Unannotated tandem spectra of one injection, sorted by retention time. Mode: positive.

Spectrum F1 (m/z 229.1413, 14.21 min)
STRONG, above 25% of base peak | 229.1418
MEDIUM, 5-25% | 118.9682	119.9741	129.9794	181.9795	184.8839	186.9837	187.9777
WEAK, below 5% | 121.9709	148.0860	161.0210	163.0012	188.0728	210.0990

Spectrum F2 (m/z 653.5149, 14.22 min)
STRONG, above 25% of base peak | 653.5114
MEDIUM, 5-25% | 275.1542	346.2476
WEAK, below 5% | 134.0322	165.0896	175.1117	234.1826	235.0569	291.2669	318.2974	346.2161	347.2460	586.5113	650.4696

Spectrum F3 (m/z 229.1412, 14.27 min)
STRONG, above 25% of base peak | 229.1420
MEDIUM, 5-25% | 90.9796	129.9715	141.9841	147.9523	181.9811	186.9753	190.1007	214.1157
WEAK, below 5% | 149.0842

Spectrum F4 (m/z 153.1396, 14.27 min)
STRONG, above 25% of base peak | 153.1399
MEDIUM, 5-25% | 106.0536

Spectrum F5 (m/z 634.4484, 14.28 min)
STRONG, above 25% of base peak | 634.4456
MEDIUM, 5-25% | 296.2513	330.2521	631.4135	631.4661	631.5301	632.5627
WEAK, below 5% | 220.1735	313.2792	375.2331	442.1729	551.2009	615.5338	632.3563

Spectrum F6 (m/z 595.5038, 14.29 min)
STRONG, above 25% of base peak | 595.5098
MEDIUM, 5-25% | 592.4677	593.4850
WEAK, below 5% | 87.0450	253.2182	312.2943	398.1901	417.2509	546.7924	574.5392	575.5265	592.4030	592.6194	593.7653

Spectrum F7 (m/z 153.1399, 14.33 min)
STRONG, above 25% of base peak | 153.1394
MEDIUM, 5-25% | 110.0751	123.9642

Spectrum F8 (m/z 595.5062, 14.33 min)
STRONG, above 25% of base peak | 595.5078
WEAK, below 5% | 145.1058	166.1292	236.2380	284.2949	313.2053	402.3875	432.3328	458.5276	483.9575	495.5784	511.2979	592.4182	593.4864

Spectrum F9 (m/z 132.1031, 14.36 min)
STRONG, above 25% of base peak | 86.0992	132.1033
MEDIUM, 5-25% | 110.0652
WEAK, below 5% | 106.0202	111.0205	123.9672

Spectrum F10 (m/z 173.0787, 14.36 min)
STRONG, above 25% of base peak | 173.0779
MEDIUM, 5-25% | 101.0720	102.0753	130.0695

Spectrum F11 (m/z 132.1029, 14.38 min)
STRONG, above 25% of base peak | 86.0992	132.1034
MEDIUM, 5-25% | 90.9770	111.0242	121.9665	122.9649

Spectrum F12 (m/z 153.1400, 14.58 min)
STRONG, above 25% of base peak | 153.1394
WEAK, below 5% | 93.0734	96.0791	112.0760	135.0654

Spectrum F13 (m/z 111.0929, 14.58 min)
STRONG, above 25% of base peak | 111.0927
MEDIUM, 5-25% | 97.0124	100.0160	109.0180

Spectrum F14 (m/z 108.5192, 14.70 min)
STRONG, above 25% of base peak | 88.9350	96.0121	97.0108	97.9501	98.0118	106.0137
MEDIUM, 5-25% | 87.0029	98.9537

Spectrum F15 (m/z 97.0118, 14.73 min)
STRONG, above 25% of base peak | 87.0067
MEDIUM, 5-25% | 95.0125

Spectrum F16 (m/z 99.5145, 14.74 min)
STRONG, above 25% of base peak | 87.0062	88.0076	96.0121	97.0115	98.0100
MEDIUM, 5-25% | 74.9400

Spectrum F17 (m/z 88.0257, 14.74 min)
STRONG, above 25% of base peak | 78.0014	86.0097

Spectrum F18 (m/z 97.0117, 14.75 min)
STRONG, above 25% of base peak | 87.0066
MEDIUM, 5-25% | 78.0010	83.0005	86.0086	94.0156	95.0160	97.0156

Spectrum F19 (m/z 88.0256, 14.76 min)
STRONG, above 25% of base peak | 78.0012	86.0087
MEDIUM, 5-25% | 77.0015	82.9998	85.0211

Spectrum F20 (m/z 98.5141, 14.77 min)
STRONG, above 25% of base peak | 87.0067	96.0114
MEDIUM, 5-25% | 78.0023	95.0133	97.0116
WEAK, below 5% | 86.0104	90.9488

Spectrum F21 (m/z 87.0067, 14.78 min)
STRONG, above 25% of base peak | 75.0126	77.0048	80.0134	84.0193	87.0061

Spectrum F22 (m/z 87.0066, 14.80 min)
STRONG, above 25% of base peak | 77.0045	87.0068
MEDIUM, 5-25% | 84.0200

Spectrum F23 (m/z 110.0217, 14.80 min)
STRONG, above 25% of base peak | 87.0066	96.0116	99.0149
MEDIUM, 5-25% | 78.0018	86.0094	98.0165	105.0166
WEAK, below 5% | 97.0111

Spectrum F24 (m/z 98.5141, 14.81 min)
STRONG, above 25% of base peak | 87.0069	96.0113
MEDIUM, 5-25% | 78.0017	86.0104	90.9484	97.0122
WEAK, below 5% | 95.0142

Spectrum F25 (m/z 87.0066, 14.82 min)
STRONG, above 25% of base peak | 87.0057
MEDIUM, 5-25% | 83.0001	84.0151

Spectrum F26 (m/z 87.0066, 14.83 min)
STRONG, above 25% of base peak | 77.0039	87.0063

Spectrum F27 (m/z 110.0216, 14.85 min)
STRONG, above 25% of base peak | 87.0066	96.0113	99.0152
MEDIUM, 5-25% | 78.0015	98.0160	105.0175
WEAK, below 5% | 86.0089	95.0139

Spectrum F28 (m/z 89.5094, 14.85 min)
STRONG, above 25% of base peak | 87.0066
MEDIUM, 5-25% | 78.0018	86.0087

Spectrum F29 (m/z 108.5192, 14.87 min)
STRONG, above 25% of base peak | 87.0069	96.0113
MEDIUM, 5-25% | 78.0013	86.0095	95.0133	105.0170
WEAK, below 5% | 99.0157	99.9499

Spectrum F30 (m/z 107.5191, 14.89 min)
STRONG, above 25% of base peak | 86.0086	95.0152
MEDIUM, 5-25% | 77.0037	84.0200	87.0062	93.0204	96.0108	98.0143	104.0178	105.0326

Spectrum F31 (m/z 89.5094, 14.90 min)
STRONG, above 25% of base peak | 87.0066
MEDIUM, 5-25% | 86.0090
WEAK, below 5% | 78.0016

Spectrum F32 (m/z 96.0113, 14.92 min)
STRONG, above 25% of base peak | 86.0099	96.0120
MEDIUM, 5-25% | 85.0088	94.0164

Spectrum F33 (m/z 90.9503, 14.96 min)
STRONG, above 25% of base peak | 87.0069
MEDIUM, 5-25% | 78.0028	90.9497

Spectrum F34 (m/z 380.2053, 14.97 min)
STRONG, above 25% of base peak | 355.1916	356.1984
MEDIUM, 5-25% | 134.9925	159.0994	171.0127	174.9981	179.9916	281.0910	331.8638	334.1606	337.1830	357.1875	358.8578	361.2374

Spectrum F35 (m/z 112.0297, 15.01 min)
STRONG, above 25% of base peak | 87.0070	96.0116
MEDIUM, 5-25% | 78.0017	88.0068	90.9489	97.0120	98.0087	99.0156	99.9503	100.9457	106.0170
WEAK, below 5% | 105.0162

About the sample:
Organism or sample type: Mus musculus
Acquired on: maXis
Preparation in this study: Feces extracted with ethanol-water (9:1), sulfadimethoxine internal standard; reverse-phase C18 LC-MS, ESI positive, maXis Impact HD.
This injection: material: feces; time: 11 months; genotype: Cd8a knockout; health: SI, NASH, obese, CD8KO; strain: C57Bl/6; extract: ethanol-water (9:1); method: reverse phase C18, ESI positive, maXis Impact HD; treatment: high-fat diet; antibiotics: none
Study: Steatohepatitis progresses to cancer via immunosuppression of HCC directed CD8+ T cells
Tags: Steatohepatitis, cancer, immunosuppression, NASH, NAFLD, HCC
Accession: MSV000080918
